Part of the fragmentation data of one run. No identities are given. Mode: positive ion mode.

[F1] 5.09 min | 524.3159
+++ (30-100%): 211.1304, 357.1931, 381.2596. ++ (10-30%): 221.0305, 221.0999, 263.1187, 287.1131, 305.1260, 329.1204, 397.2220.

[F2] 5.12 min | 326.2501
+++ (30-100%): 159.0693, 172.0742, 324.2332, 326.2476. ++ (10-30%): 184.0738, 185.0850, 198.0912. + (0-10%): 160.0717, 173.0821, 186.0870.

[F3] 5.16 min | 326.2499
+++ (30-100%): 172.0751, 324.2330, 326.2491. ++ (10-30%): 159.0675, 184.0738, 198.0917. + (0-10%): 173.0814, 185.0836, 186.0941, 199.0975.

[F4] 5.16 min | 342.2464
+++ (30-100%): 159.0686, 340.2275, 342.2438. ++ (10-30%): 160.0759, 172.0762, 184.0761, 196.0860, 214.0847, 223.1002, 324.2281.

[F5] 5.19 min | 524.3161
+++ (30-100%): 187.0544, 211.1298, 263.0462, 305.1346, 357.1904, 381.2663. ++ (10-30%): 207.0163, 221.1021, 245.1091, 409.1814.

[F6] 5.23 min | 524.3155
+++ (30-100%): 211.1314, 357.1893, 381.2611. ++ (10-30%): 85.0313, 245.0308, 245.1092, 263.0408, 263.1169, 305.1238, 415.2327.

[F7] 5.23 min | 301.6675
+++ (30-100%): 159.0683, 172.0834, 185.0789, 188.0675, 221.1032, 227.1018, 299.2251. ++ (10-30%): 162.0493, 169.1273, 256.1245.

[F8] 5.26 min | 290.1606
+++ (30-100%): 288.1975. ++ (10-30%): 175.0631. + (0-10%): 147.0710, 176.0703, 188.0719, 245.1027.

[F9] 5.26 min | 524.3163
+++ (30-100%): 211.1306, 263.1132, 357.1893, 381.2649. ++ (10-30%): 245.1008, 263.0511, 287.1163, 409.1743, 415.2322, 433.2446.

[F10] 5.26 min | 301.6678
+++ (30-100%): 131.0801, 146.0627, 159.0695, 172.0745, 174.0879, 175.0610, 191.0578, 221.1035, 263.1208, 299.2255.

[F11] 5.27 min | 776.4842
+++ (30-100%): 451.2883, 543.2868, 561.2951, 562.3031. ++ (10-30%): 129.0579, 171.1404, 269.1107, 287.1150, 305.1324, 755.4980.

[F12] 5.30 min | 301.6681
+++ (30-100%): 146.0627, 159.0690, 160.0700, 173.0875, 174.0562, 186.0625, 188.0738, 203.0913, 245.1081, 299.2232.

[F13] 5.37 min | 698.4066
+++ (30-100%): 173.0109, 315.1058, 409.2945, 503.2586. ++ (10-30%): 185.0104, 305.1269, 313.1333, 333.1116, 437.2033, 555.3560.

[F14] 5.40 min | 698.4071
+++ (30-100%): 315.1118, 409.2894, 503.2516. ++ (10-30%): 129.0632, 179.0755, 333.1115, 357.1873, 531.2797, 555.3524, 556.7631.

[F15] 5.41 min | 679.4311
+++ (30-100%): 153.1284, 171.1377, 181.1592, 199.1712. ++ (10-30%): 95.0842, 125.1001, 163.1503, 217.1781, 239.0914. + (0-10%): 113.0574.

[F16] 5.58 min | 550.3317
+++ (30-100%): 211.1308, 357.1882, 407.2810. ++ (10-30%): 129.0501, 187.0629, 260.1587, 263.0475, 287.1142, 329.1278, 410.1798.

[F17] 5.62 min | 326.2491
+++ (30-100%): 326.2508. ++ (10-30%): 159.0686, 172.0792, 185.0860, 203.0235, 231.0524, 271.1252. + (0-10%): 186.0912, 217.0709, 263.1176.

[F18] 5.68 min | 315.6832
+++ (30-100%): 175.0633, 188.0709. ++ (10-30%): 146.0651, 159.0712, 174.0564, 176.0690, 184.1208, 189.0810, 202.0843, 231.1208.

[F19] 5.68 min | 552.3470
+++ (30-100%): 211.1285, 245.0349, 357.1935, 409.2927. ++ (10-30%): 187.0563, 201.0074, 239.1608, 273.1455, 287.1152, 385.2240.

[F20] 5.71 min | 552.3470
+++ (30-100%): 357.1855, 409.2924. ++ (10-30%): 158.9963, 187.0607, 211.1318, 239.1624, 263.0454, 305.1275, 331.1436, 385.2212.

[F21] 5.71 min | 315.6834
+++ (30-100%): 175.0620, 188.0738. ++ (10-30%): 146.0616, 147.0686, 172.0740, 174.0573, 176.0685, 202.0905. + (0-10%): 159.0928, 245.1069.

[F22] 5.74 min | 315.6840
+++ (30-100%): 147.0685, 175.0598, 188.0752, 189.0711. ++ (10-30%): 174.0519, 176.0712, 193.0711, 205.9988, 258.2190, 304.8413.

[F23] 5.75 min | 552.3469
+++ (30-100%): 211.1295, 239.1542, 357.1858, 385.2126, 409.2944. ++ (10-30%): 185.0782, 203.0149, 227.0970, 245.0353, 443.2738.

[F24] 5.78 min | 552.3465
+++ (30-100%): 211.1286, 263.1167, 357.1844, 385.2184, 409.2951, 443.2730. ++ (10-30%): 239.1586, 263.0457, 273.1427, 347.1416.

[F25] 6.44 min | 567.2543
+++ (30-100%): 294.0620. ++ (10-30%): 295.0655. + (0-10%): 236.0491, 287.1432, 327.0323, 339.0833, 367.6548, 440.2453, 440.7403, 523.2723.

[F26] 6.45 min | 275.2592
+++ (30-100%): 175.0622. ++ (10-30%): 147.0683, 176.0596, 215.0895, 272.2026, 273.2014. + (0-10%): 186.0504, 188.0717, 201.0924, 216.1003.

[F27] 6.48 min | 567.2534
+++ (30-100%): 294.0615. ++ (10-30%): 265.2513, 327.0369, 567.2491. + (0-10%): 121.0971, 163.1521, 191.1750, 223.2007, 227.2023, 295.0668.

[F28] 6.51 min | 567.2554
+++ (30-100%): 294.0642. ++ (10-30%): 265.2532, 295.0680. + (0-10%): 81.0715, 167.1847, 247.2470, 266.0640, 284.2784, 535.2097, 565.3812.

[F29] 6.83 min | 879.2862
+++ (30-100%): 172.1149, 471.1076, 473.1022. ++ (10-30%): 472.1078. + (0-10%): 474.1126, 475.0954.

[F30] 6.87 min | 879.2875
+++ (30-100%): 172.1169, 471.1020, 473.0989. ++ (10-30%): 472.1026, 474.1068. + (0-10%): 116.0561, 260.1593, 268.0211, 286.1812, 441.2376.

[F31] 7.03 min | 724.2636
+++ (30-100%): 683.2350. ++ (10-30%): 359.0494, 667.2022, 684.2382, 685.2313. + (0-10%): 335.0241, 415.1114, 417.1028, 669.2070, 686.2468.

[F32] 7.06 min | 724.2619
+++ (30-100%): 683.2383, 684.2422, 685.2373. ++ (10-30%): 667.2039, 686.2437. + (0-10%): 359.0451, 399.0890, 415.1089, 668.2125, 669.1941.

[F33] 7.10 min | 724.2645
+++ (30-100%): 683.2357, 684.2393, 685.2342. ++ (10-30%): 667.2073, 686.2382. + (0-10%): 241.1942, 433.1200, 549.2230, 668.2108, 669.1975.

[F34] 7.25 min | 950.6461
+++ (30-100%): 286.1810, 288.1975. ++ (10-30%): 287.1856, 289.1996.

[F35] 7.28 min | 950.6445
+++ (30-100%): 286.1813, 288.1967. ++ (10-30%): 287.1834, 289.1981.

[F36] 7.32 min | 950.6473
+++ (30-100%): 286.1808, 288.1972. ++ (10-30%): 287.1837, 289.1986.

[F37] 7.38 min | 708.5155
+++ (30-100%): 439.2046, 495.2735, 551.3298, 607.3954. ++ (10-30%): 288.1988, 496.2697, 537.4141, 552.3439, 608.3820, 663.4603.

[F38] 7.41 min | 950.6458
+++ (30-100%): 286.1806, 288.1970. ++ (10-30%): 287.1834, 289.2003.

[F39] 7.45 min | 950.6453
+++ (30-100%): 286.1807, 288.1969. ++ (10-30%): 287.1826, 289.1996.

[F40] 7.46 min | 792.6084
+++ (30-100%): 130.1613. ++ (10-30%): 260.1581, 261.1685. + (0-10%): 132.1673, 188.0822, 287.1764, 310.9146, 323.8480, 573.6860, 644.1694.

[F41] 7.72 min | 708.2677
+++ (30-100%): 667.2377, 668.2393, 669.2344. ++ (10-30%): 651.2084, 670.2383. + (0-10%): 383.0848, 433.1190, 652.2021, 653.2043, 685.2510.

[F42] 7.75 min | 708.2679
+++ (30-100%): 667.2399, 668.2430, 669.2328. ++ (10-30%): 299.0235, 651.2028, 670.2437, 685.2463. + (0-10%): 333.0625, 383.0930, 433.1151.

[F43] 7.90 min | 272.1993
+++ (30-100%): 272.2000. ++ (10-30%): 159.0709, 172.0759, 175.0663, 184.0771, 185.0837, 186.0627, 188.0726, 270.1906. + (0-10%): 160.0706.

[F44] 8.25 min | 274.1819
+++ (30-100%): 175.0649, 272.1999, 274.1828. ++ (10-30%): 159.0653, 186.0543. + (0-10%): 147.0645, 160.0681, 176.0689, 185.0796, 188.0704.

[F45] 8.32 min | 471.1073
+++ (30-100%): 172.1167. ++ (10-30%): 286.0244, 469.3515. + (0-10%): 116.0514, 173.1230, 175.0627, 260.1576, 288.0363, 290.1858, 351.0649.

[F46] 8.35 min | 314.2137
+++ (30-100%): 175.0612, 176.0643, 186.0540, 188.0684. ++ (10-30%): 146.0590, 147.0667, 174.0547, 189.0772, 202.0865, 312.1895.

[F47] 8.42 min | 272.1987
+++ (30-100%): 159.0672, 175.0647, 185.0850, 270.1889, 272.2019. ++ (10-30%): 146.0583, 172.0793, 176.0719, 184.0747, 186.0884.

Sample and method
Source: Pseudomonas aeruginosa
Mass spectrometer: microTOF LC
Study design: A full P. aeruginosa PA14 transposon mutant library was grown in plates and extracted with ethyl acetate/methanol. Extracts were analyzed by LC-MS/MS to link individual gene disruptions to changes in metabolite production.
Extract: ethyl acetate/methanol
Genotype: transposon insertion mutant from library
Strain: PA14
Data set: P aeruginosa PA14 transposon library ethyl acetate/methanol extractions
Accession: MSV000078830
